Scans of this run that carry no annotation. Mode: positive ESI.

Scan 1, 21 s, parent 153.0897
#peak_mz, relative abundance
83.0605, 3
94.0526, 7
110.0713, 100
111.0796, 6
126.0423, 10
153.0899, 4

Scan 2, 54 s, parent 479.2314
#peak_mz, relative abundance
86.0965, 50
138.0526, 12
154.0839, 11
155.1177, 8
183.1129, 15
186.0875, 6
200.1393, 35
203.1389, 7
207.1126, 7
224.1394, 10
225.1237, 7
228.1343, 14
242.1499, 23
251.1365, 100
252.1342, 14
270.1444, 10
283.1284, 6
309.1440, 6
326.1706, 8
395.1949, 22
425.2047, 7
443.2189, 6

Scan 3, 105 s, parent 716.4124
#peak_mz, relative abundance
86.0965, 4
98.0601, 18
110.0713, 16
126.0549, 20
143.1180, 7
156.0768, 60
167.1180, 9
169.1334, 7
195.1128, 16
215.1394, 9
255.1442, 5
268.1645, 5
294.1804, 11
312.1911, 16
337.2233, 5
352.1981, 20
363.2402, 6
391.2337, 13
409.2449, 8
449.2503, 43
546.3033, 100
716.4093, 23

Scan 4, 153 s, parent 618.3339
#peak_mz, relative abundance
86.0965, 38
87.0553, 3
120.0810, 4
129.0659, 3
155.1174, 4
183.1126, 5
183.1493, 3
200.1392, 17
217.1336, 12
228.1339, 4
229.1547, 100
242.1502, 17
245.1283, 9
252.1349, 3
270.1443, 11
280.1302, 3
309.1449, 5
326.1713, 6
344.1808, 4
354.1670, 4
377.1826, 14
390.1859, 5

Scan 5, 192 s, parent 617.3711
#peak_mz, relative abundance
86.0965, 88
129.0661, 3
166.0865, 2
197.1285, 7
211.1444, 2
214.1545, 4
217.1340, 4
229.1552, 3
242.1499, 40
263.1387, 100
327.2390, 9
355.2343, 6
376.2222, 9

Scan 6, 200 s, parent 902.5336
#peak_mz, relative abundance
140.1516, 2
222.9405, 3
251.9070, 2
345.0115, 2
435.2189, 4
447.1895, 15
448.1911, 12
477.1971, 18
478.2028, 14
538.3629, 3
559.3602, 12
646.3891, 11
759.4382, 3
789.4475, 10
810.3599, 3
902.5337, 100

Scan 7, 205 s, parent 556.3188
#peak_mz, relative abundance
78.9543, 2
86.0965, 10
152.9336, 3
281.1832, 6
307.1615, 5
335.1940, 41
349.2102, 15
377.2404, 6
436.2780, 100
556.3160, 78

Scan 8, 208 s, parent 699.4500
#peak_mz, relative abundance
86.0967, 29
120.0805, 4
183.1495, 54
199.1808, 9
211.1443, 42
227.1761, 14
229.1534, 6
263.1386, 100
324.2282, 31
358.2135, 5
409.3168, 7
437.3102, 7
473.2758, 8
676.9751, 4
699.4434, 6

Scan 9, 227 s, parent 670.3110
#peak_mz, relative abundance
104.9267, 5
121.0647, 12
201.0542, 11
265.0855, 8
293.0795, 22
307.0940, 42
325.1064, 100
351.0876, 41
383.2441, 5
421.3199, 5
462.1891, 76
478.2437, 6
497.0081, 5

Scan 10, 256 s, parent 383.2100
#peak_mz, relative abundance
102.1263, 3
107.0656, 4
229.0749, 17
235.8614, 4
265.1113, 5
283.1209, 9
327.1389, 6
333.1720, 6
335.1883, 7
351.1834, 14
383.2066, 100

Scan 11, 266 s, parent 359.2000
#peak_mz, relative abundance
177.0884, 100
207.0986, 38
226.2170, 13
253.1404, 3
283.1501, 3

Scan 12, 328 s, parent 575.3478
#peak_mz, relative abundance
93.0133, 5
96.0349, 6
104.0530, 39
119.0857, 100
120.0889, 23
121.8402, 5
136.0753, 11
179.9835, 5
262.0675, 6
431.8873, 7
447.3512, 6
500.8079, 6

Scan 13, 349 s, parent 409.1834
#peak_mz, relative abundance
89.0420, 4
116.0528, 74
172.1154, 100
204.0874, 23

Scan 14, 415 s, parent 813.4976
#peak_mz, relative abundance
104.9925, 30
137.0344, 23
160.9816, 31
209.2598, 20
278.8926, 20
279.0441, 22
301.2107, 26
339.2914, 35
533.2612, 56
557.2703, 100
609.5320, 23

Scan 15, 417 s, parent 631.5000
#peak_mz, relative abundance
306.1240, 6
362.1884, 17
418.2504, 40
474.3132, 100
530.3765, 47
586.4387, 45
631.4913, 17

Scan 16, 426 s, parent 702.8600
#peak_mz, relative abundance
78.8897, 3
90.9767, 42
135.8632, 3
158.9640, 53
226.9517, 100
294.9393, 3
307.6807, 3
362.9267, 19
430.9125, 4
437.7070, 4
659.5953, 3

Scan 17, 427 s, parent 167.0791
#peak_mz, relative abundance
87.0442, 11
88.0476, 6
99.0117, 3
121.0765, 5
124.0873, 7
125.0823, 19
125.0899, 21
153.9418, 3
167.0795, 100

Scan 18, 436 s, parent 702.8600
#peak_mz, relative abundance
90.9766, 42
125.9336, 2
149.1208, 3
158.9643, 40
189.0365, 2
226.9516, 100
279.2800, 3
362.9264, 21
430.9149, 5
589.6914, 3

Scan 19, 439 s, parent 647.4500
#peak_mz, relative abundance
75.0699, 5
91.1274, 7
107.8767, 6
204.0711, 7
270.8286, 6
385.2291, 9
423.2072, 12
469.4102, 6
479.2692, 38
535.3340, 100
558.4815, 7
579.5122, 8
591.3956, 49

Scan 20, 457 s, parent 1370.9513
#peak_mz, relative abundance
327.0800, 2
383.1406, 19
439.2036, 53
440.2086, 3
495.2657, 100
496.2681, 7
497.2701, 2
551.2447, 2
551.3286, 50
552.3338, 5
607.3914, 51
608.3951, 6
663.4534, 76
664.4568, 5
665.4580, 2
708.5099, 5

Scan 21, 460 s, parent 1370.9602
#peak_mz, relative abundance
130.9495, 4
247.7551, 3
327.0772, 6
383.1389, 20
384.1408, 5
439.2031, 56
440.2058, 29
451.8466, 4
495.2656, 100
496.2694, 54
551.3300, 46
552.3334, 30
574.3877, 3
607.3911, 47
608.3942, 32
663.4532, 56
664.4582, 63
708.5118, 4
709.5074, 6
738.5817, 3
834.5170, 4
896.9781, 4

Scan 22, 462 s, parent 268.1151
#peak_mz, relative abundance
87.0441, 49
90.9766, 100
101.0597, 57
158.9641, 24
172.0968, 75
186.1125, 96
194.0789, 5
200.1279, 4
208.0951, 5
226.2534, 2
268.1149, 21

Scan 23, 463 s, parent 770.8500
#peak_mz, relative abundance
90.9766, 34
158.9641, 49
226.9516, 100
262.2524, 2
294.9386, 5
362.9266, 24
430.9138, 10

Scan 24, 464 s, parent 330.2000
#peak_mz, relative abundance
124.0869, 84
125.0707, 12
148.0866, 24
165.1136, 72
166.0977, 22
189.1133, 10
207.1242, 100
208.8836, 21
209.8837, 17
226.8945, 26
227.8953, 20
230.1400, 14
236.8772, 12
237.8789, 12
254.8888, 8
255.8897, 12
264.8734, 32
265.8749, 65
282.8820, 20
283.8844, 38
312.1914, 9
330.2042, 22

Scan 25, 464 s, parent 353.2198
#peak_mz, relative abundance
83.0604, 4
124.0869, 13
148.0869, 16
230.1400, 100
306.9051, 2

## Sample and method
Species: Zea mays
Instrument: Q-Exactive
Preparation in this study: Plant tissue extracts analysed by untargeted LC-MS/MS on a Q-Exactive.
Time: time point T1
Material: seed
Treatment: uninoculated control
Title: Corn Time Laps II
Accession: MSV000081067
